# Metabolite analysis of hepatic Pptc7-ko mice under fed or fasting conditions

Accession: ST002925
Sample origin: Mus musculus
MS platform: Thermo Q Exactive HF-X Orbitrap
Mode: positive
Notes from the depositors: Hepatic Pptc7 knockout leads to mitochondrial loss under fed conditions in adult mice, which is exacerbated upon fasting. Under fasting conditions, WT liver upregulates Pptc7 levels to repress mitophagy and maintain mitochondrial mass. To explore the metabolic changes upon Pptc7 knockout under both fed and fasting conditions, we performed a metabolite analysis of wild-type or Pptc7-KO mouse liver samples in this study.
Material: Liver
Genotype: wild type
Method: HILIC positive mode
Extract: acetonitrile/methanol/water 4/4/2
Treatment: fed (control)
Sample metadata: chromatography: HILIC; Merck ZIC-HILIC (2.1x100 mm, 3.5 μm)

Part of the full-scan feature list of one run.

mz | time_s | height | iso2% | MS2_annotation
212.0431 | 696 | 3.6e6 | - | Phosphocreatine, C4H10N3O5P [M+H]+
364.0651 | 697 | 2.9e7 | 2 |
144.1020 | 698 | 7.5e6 | - | C7H14NO2+
277.1395 | 698 | 7.3e6 | - |
306.1546 | 698 | 3.0e7 | 2 |
104.1074 | 700 | 1.5e7 | - | C5H14NO [M]+
258.1103 | 700 | 8.6e8 | 1 |
515.2132 | 700 | 1.5e7 | 4 | C16H41N2O12P2+
280.0919 | 701 | 3.6e7 | 1 | C8H20NO6P [M+Na]+
336.0872 | 702 | 2.3e7 | 3 |
136.0618 | 705 | 4.7e6 | - | C5H6N5+
261.1446 | 707 | 3.2e8 | 1 | C11H21N2O5+
489.1147 | 709 | 8.2e6 | 4 | Citicoline, C14H27N4O11P2 [M]+
669.0790 | 710 | 6.6e6 | 50 |
307.0831 | 710 | 4.3e6 | - |
613.1594 | 711 | 9.9e7 | 11 |
635.1413 | 711 | 3.6e6 | 10 |
156.0768 | 711 | 2.1e7 | - | C6H9N3O2 [M+H]+
651.1152 | 712 | 7.3e6 | 18 |
296.0660 | 712 | 3.7e6 | 8 | C8H20NO6P [M+K]+
174.8960 | 718 | 3.8e6 | - |
296.0659 | 719 | 1.0e7 | 7 | C8H20NO6P [M+K]+
701.4097 | 720 | 3.9e6 | 18 |
234.9173 | 721 | 8.3e7 | 22 |
332.8941 | 721 | 5.7e7 | 28 |
176.8753 | 721 | 1.2e7 | 22 |
430.8713 | 721 | 1.1e7 | 34 |
94.9301 | 721 | 7.4e6 | - |
138.9383 | 722 | 2.5e7 | - |
528.8485 | 722 | 9.7e6 | 41 |
626.8254 | 722 | 5.5e6 | 46 |
137.9435 | 722 | 3.8e6 | - |
79.9904 | 723 | 8.7e6 | 11 |
136.9404 | 723 | 1.6e8 | - |
512.8746 | 724 | 6.9e6 | 35 |
610.8514 | 724 | 3.7e6 | 40 |
316.9203 | 725 | 3.3e7 | 21 |
414.8972 | 725 | 1.0e7 | 31 |
496.9005 | 726 | 4.6e6 | 29 |
218.9433 | 727 | 3.8e7 | 15 |
300.9463 | 727 | 2.4e7 | 14 |
398.9234 | 727 | 8.2e6 | 21 |
160.9014 | 727 | 4.9e6 | 14 |
480.9266 | 727 | 4.5e6 | 24 |
120.9665 | 728 | 1.6e7 | 8 |
382.9493 | 728 | 7.3e6 | 13 |
464.9526 | 729 | 4.4e6 | 16 |
284.9723 | 731 | 3.7e7 | 7 |
202.9693 | 731 | 2.7e7 | - |
366.9755 | 731 | 1.2e7 | 6 |
448.9785 | 731 | 8.1e6 | 7 |
144.9275 | 731 | 4.7e6 | - |
530.9819 | 731 | 4.5e6 | 9 |
268.9984 | 732 | 4.9e7 | 1 |
351.0014 | 732 | 1.3e7 | 2 |
433.0047 | 732 | 9.2e6 | 2 |
515.0080 | 732 | 5.1e6 | 3 |
104.9928 | 732 | 6.3e7 | - |
186.9955 | 732 | 5.5e7 | 1 |
146.0189 | 733 | 2.1e7 | 1 |
128.9537 | 733 | 5.5e6 | - |
146.1176 | 735 | 1.2e7 | - | C7H16NO2+
84.9118 | 749 | 5.3e6 | - |
160.1333 | 754 | 5.0e8 | - | C8H18NO2+
142.0265 | 776 | 1.0e7 | 1 |
156.0769 | 814 | 8.9e6 | - | C6H9N3O2 [M+H]+
184.0735 | 859 | 4.0e7 | 1 | C5H15NO4P+
206.0554 | 859 | 1.0e7 | 1 |
399.1446 | 877 | 7.3e6 | 4 | S-adenosyl-L-methionine, C15H22N6O5S [M+H]+
203.1504 | 946 | 3.5e6 | - | C8H19N4O2+
203.1503 | 970 | 5.9e6 | - | C8H19N4O2+
191.1390 | 1025 | 4.2e6 | 1 |
147.1129 | 1038 | 2.6e7 | - |
130.0864 | 1038 | 7.0e6 | - | C6H12NO2+
133.0973 | 1040 | 1.4e7 | - |
116.0709 | 1040 | 8.5e6 | - | C5H9NO2 [M+H]+
161.1285 | 1084 | 1.0e7 | 1 | N-Methyllysine, C7H16N2O2 [M+H]+
246.1813 | 1120 | 3.7e7 | 1 | C11H24N3O3+
138.0582 | 1224 | 7.4e6 | - |
189.1597 | 1233 | 7.3e6 | - | C9H21N2O2+
304.2997 | 1272 | 9.7e6 | 3 | C21H38N+
663.4537 | 1277 | 2.0e7 | 11 |
685.4356 | 1277 | 8.2e6 | 11 |
708.5114 | 1277 | 3.4e6 | 13 |
304.2998 | 1318 | 8.3e6 | 3 | C21H38N+
186.9954 | 1320 | 3.5e6 | - |
104.9927 | 1323 | 6.4e6 | - |
663.4538 | 1330 | 2.9e7 | - |
685.4356 | 1330 | 7.8e6 | 11 |
680.4801 | 1330 | 3.5e6 | - |
105.0427 | 1333 | 8.0e6 | - |
114.0665 | 1345 | 7.4e6 | - | C4H8N3O+
136.0618 | 1350 | 5.5e6 | - | C5H6N5+
107.9672 | 1376 | 4.7e6 | - |
85.0766 | 1381 | 3.6e7 | - |
110.0716 | 1381 | 5.3e6 | - |
101.0713 | 1381 | 3.8e6 | - |
98.0718 | 1382 | 9.9e7 | - |
113.0712 | 1382 | 1.7e7 | - | C5H9N2O+
125.0710 | 1382 | 3.9e6 | - | C6H9N2O+
123.0555 | 1382 | 3.7e6 | - | Nicotinamide, C6H6N2O [M+H]+
83.0610 | 1382 | 2.2e7 | - |
99.0557 | 1382 | 1.6e7 | - |
95.0609 | 1383 | 4.1e6 | 2 |
176.1056 | 1384 | 1.9e7 | - |
202.1086 | 1384 | 4.7e6 | - | C10H12N5+
125.0710 | 1384 | 4.5e6 | - | C6H9N2O+
122.0715 | 1384 | 3.3e6 | - | C6H8N3+
96.0687 | 1384 | 3.9e6 | - |
81.0454 | 1387 | 6.7e7 | - |
98.0479 | 1388 | 3.4e6 | - |
107.0607 | 1389 | 1.4e7 | - |
167.0927 | 1389 | 1.0e7 | - | C7H11N4O+
112.0634 | 1392 | 3.4e6 | - |
68.0501 | 1392 | 3.4e6 | - |
67.0297 | 1392 | 3.7e6 | - |
166.1087 | 1393 | 5.5e6 | - | C7H12N5+
163.0977 | 1394 | 1.5e7 | - | C8H11N4+
98.0479 | 1394 | 4.0e6 | - |
179.0926 | 1396 | 8.7e6 | - | C8H11N4O+
67.0297 | 1396 | 4.6e6 | - |
83.0609 | 1396 | 3.7e6 | - |
161.0821 | 1396 | 1.4e7 | - | C8H9N4+
84.0450 | 1396 | 3.8e6 | - |
149.0947 | 1397 | 4.9e6 | - |
124.0872 | 1398 | 5.2e8 | - |
125.0842 | 1398 | 5.9e6 | - |
67.0297 | 1400 | 3.6e6 | - |
83.0609 | 1400 | 3.6e6 | - |
125.0842 | 1402 | 4.9e6 | - |
135.0791 | 1404 | 1.7e7 | - |
67.0297 | 1404 | 4.9e6 | - |
140.0580 | 1404 | 4.0e6 | - |
84.0449 | 1404 | 3.8e6 | - |
125.0842 | 1405 | 5.6e6 | - |
98.0479 | 1405 | 3.6e6 | - |
67.0297 | 1405 | 6.5e6 | - |
68.0501 | 1405 | 4.0e6 | - |
99.0557 | 1406 | 4.1e6 | - |
83.0565 | 1406 | 4.0e6 | - |
67.0297 | 1409 | 4.4e6 | - |
67.0297 | 1412 | 3.5e6 | - |
99.0557 | 1412 | 3.3e6 | - |
125.0842 | 1413 | 3.8e6 | - |
125.0842 | 1416 | 3.5e6 | - |
67.0297 | 1418 | 3.9e6 | - |
67.0297 | 1421 | 4.0e6 | - |
67.0298 | 1428 | 3.9e6 | - |
67.0298 | 1435 | 4.1e6 | - |
67.0298 | 1453 | 5.1e6 | - |
67.0297 | 1456 | 4.9e6 | - |
98.0718 | 1470 | 3.6e6 | - | C4H8N3+
67.0298 | 1479 | 4.1e6 | - |
125.0841 | 1483 | 3.7e6 | - |
99.0558 | 1489 | 3.6e6 | - |
98.0480 | 1491 | 3.5e6 | - |
